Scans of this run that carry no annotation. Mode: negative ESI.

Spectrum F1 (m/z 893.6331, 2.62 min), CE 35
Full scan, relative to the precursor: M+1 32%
#Mass;intensity [%]
185.136;7
225.112;11
243.123;9
281.248;13
329.232;14
344.100;7
526.831;7
823.782;7
893.629;100

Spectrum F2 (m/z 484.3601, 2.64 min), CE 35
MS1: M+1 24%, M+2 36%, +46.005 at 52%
#Mass;intensity [%]
100.943;17
112.985;100
134.009;17
140.919;17
162.173;17
255.232;37
281.247;23
299.700;21

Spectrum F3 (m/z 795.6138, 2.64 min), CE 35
#Mass;intensity [%]
111.081;6
125.097;4
168.017;4
187.878;5
201.808;4
235.152;5
277.754;5
289.273;5
290.070;5
419.351;100
508.771;5
546.235;5
588.498;6
593.549;5

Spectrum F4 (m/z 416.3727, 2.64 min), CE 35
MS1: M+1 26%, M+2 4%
#Mass;intensity [%]
84.009;100
105.090;57
139.858;58
238.878;59
273.069;54
280.689;66
295.209;65
308.076;67
370.295;70

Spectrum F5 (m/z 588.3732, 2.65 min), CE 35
#Mass;intensity [%]
103.922;79
161.822;84
185.905;85
252.719;76
278.139;100
372.339;72

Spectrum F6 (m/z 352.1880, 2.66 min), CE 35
#Mass;intensity [%]
60.900;92
66.992;89
114.142;91
127.890;86
179.870;100

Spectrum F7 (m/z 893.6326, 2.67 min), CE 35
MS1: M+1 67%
#Mass;intensity [%]
141.938;10
155.959;12
158.992;12
165.830;13
196.891;14
243.121;13
251.725;17
261.290;15
292.771;16
515.368;16
675.231;16
757.912;16
782.689;18
893.627;100

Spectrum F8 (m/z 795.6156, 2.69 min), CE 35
#Mass;intensity [%]
108.992;5
116.909;5
136.052;7
138.996;5
140.047;6
157.974;6
167.143;5
255.232;8
419.351;100
480.875;7
493.816;10
563.507;7
726.525;8

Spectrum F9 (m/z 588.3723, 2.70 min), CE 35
#Mass;intensity [%]
198.980;99
226.865;95
332.871;95
334.344;91
424.934;97
513.414;90
525.344;100
551.723;98

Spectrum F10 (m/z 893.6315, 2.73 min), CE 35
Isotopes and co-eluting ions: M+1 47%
#Mass;intensity [%]
106.069;13
109.100;12
110.114;17
117.013;17
117.086;14
236.116;24
378.220;25
675.558;22
893.630;100

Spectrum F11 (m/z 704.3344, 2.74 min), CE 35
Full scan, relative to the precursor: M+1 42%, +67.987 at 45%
#Mass;intensity [%]
90.059;13
93.118;15
112.986;100
180.973;28
185.910;16
222.845;15
604.170;15
679.424;14
689.160;15

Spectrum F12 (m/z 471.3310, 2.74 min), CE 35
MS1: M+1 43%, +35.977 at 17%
#Mass;intensity [%]
149.096;100
237.837;50
283.262;57
284.266;100
311.200;100
323.200;84
337.052;46

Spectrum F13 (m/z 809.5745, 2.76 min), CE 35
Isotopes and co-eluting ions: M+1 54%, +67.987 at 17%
#Mass;intensity [%]
97.065;5
110.027;3
125.097;4
187.097;5
255.232;10
277.707;4
281.247;7
809.574;100

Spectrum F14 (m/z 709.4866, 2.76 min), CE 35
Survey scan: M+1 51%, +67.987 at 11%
#Mass;intensity [%]
86.862;33
125.097;62
130.089;45
229.749;37
254.007;37
260.852;41
271.862;42
281.249;44
485.781;37
532.353;37
533.398;39
585.641;47
709.493;100

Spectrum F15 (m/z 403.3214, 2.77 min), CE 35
#Mass;intensity [%]
98.858;92
109.856;86
135.117;96
150.161;88
154.914;92
157.952;100
180.130;93
219.126;90
243.944;76
250.007;96

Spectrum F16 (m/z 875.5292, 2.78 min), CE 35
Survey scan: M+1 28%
#Mass;intensity [%]
135.846;7
153.959;7
183.036;9
196.198;9
201.902;9
201.961;9
228.964;12
234.865;10
243.014;9
255.231;10
281.248;17
310.125;10
537.595;13
875.529;100

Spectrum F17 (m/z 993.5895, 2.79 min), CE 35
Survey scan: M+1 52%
#Mass;intensity [%]
99.047;3
99.852;4
109.857;4
148.948;4
160.046;6
224.023;6
277.180;15
300.300;6
352.730;7
395.242;100
449.255;8
940.654;6

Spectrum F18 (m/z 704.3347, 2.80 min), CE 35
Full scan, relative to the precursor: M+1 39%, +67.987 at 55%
#Mass;intensity [%]
112.986;100
180.973;12
283.265;4

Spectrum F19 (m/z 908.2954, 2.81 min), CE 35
#Mass;intensity [%]
112.985;100
151.874;15
203.817;19
212.766;15
213.260;19
248.899;41
248.959;46
275.703;23
294.761;22
298.287;18
385.188;35
544.534;18
553.284;21
761.237;19

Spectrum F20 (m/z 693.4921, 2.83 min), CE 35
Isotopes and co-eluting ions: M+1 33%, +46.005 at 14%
#Mass;intensity [%]
100.021;25
106.102;24
125.097;40
255.231;52
271.884;22
275.235;23
509.668;23
564.826;29
622.866;27
629.323;32
629.519;49
647.333;76
647.532;60
693.492;100

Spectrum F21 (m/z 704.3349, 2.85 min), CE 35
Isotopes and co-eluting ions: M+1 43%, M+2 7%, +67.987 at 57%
#Mass;intensity [%]
112.986;100
180.973;15
283.265;4
508.341;5

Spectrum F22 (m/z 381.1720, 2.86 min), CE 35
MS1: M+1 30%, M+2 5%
#Mass;intensity [%]
84.938;4
99.925;16
100.933;8
115.920;5
116.928;43
337.182;4
369.173;2
381.172;100

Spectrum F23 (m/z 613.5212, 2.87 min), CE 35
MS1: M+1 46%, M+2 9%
#Mass;intensity [%]
173.407;3
281.247;100

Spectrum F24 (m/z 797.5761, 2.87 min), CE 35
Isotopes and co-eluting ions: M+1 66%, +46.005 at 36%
#Mass;intensity [%]
150.848;6
166.916;7
255.051;7
255.232;14
265.870;7
283.260;8
289.354;7
334.031;8
373.797;8
376.850;7
409.040;9
465.302;27
653.381;9
797.575;100

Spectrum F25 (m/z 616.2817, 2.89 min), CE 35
#Mass;intensity [%]
196.037;4
281.247;6
282.251;6
283.263;39
375.238;13
462.285;11
480.298;100
548.295;12
552.335;4
554.314;6
570.345;63

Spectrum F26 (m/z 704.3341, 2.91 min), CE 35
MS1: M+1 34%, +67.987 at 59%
#Mass;intensity [%]
99.118;12
109.967;10
112.986;100
117.898;11
156.801;11
180.973;18
249.948;10
255.233;10
257.009;10
399.774;11
459.853;12
480.179;11
524.204;10
530.862;11

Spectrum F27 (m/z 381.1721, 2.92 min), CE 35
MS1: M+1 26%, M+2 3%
#Mass;intensity [%]
84.938;5
99.925;13
100.933;9
115.920;4
116.928;44
337.182;3
369.172;2
381.172;100

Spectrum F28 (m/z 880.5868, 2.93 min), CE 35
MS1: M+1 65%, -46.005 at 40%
#Mass;intensity [%]
125.096;5
132.128;3
171.102;7
189.109;3
211.133;4
241.103;4
283.263;33
329.231;33
441.510;4
520.085;4
586.926;4
749.498;8
812.594;8
820.568;100

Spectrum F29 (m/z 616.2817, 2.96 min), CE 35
#Mass;intensity [%]
283.263;7
375.238;10
462.285;12
480.295;100
552.336;3
554.314;4
570.345;71

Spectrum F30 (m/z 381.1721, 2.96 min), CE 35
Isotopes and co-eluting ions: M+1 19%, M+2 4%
#Mass;intensity [%]
78.029;2
84.938;6
99.925;13
100.933;10
115.920;7
116.928;50
164.946;2
337.182;3
359.159;3
381.172;100

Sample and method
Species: Homo sapiens
MS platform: Obitrap ID-X Tribrid
Sample: time: 2-10 days (fresh, pre-placement); clinical group: deceased body donor; material: tibial bone; decomposition stage: Fresh; method: HILIC, negative ESI, metabolomics
Study: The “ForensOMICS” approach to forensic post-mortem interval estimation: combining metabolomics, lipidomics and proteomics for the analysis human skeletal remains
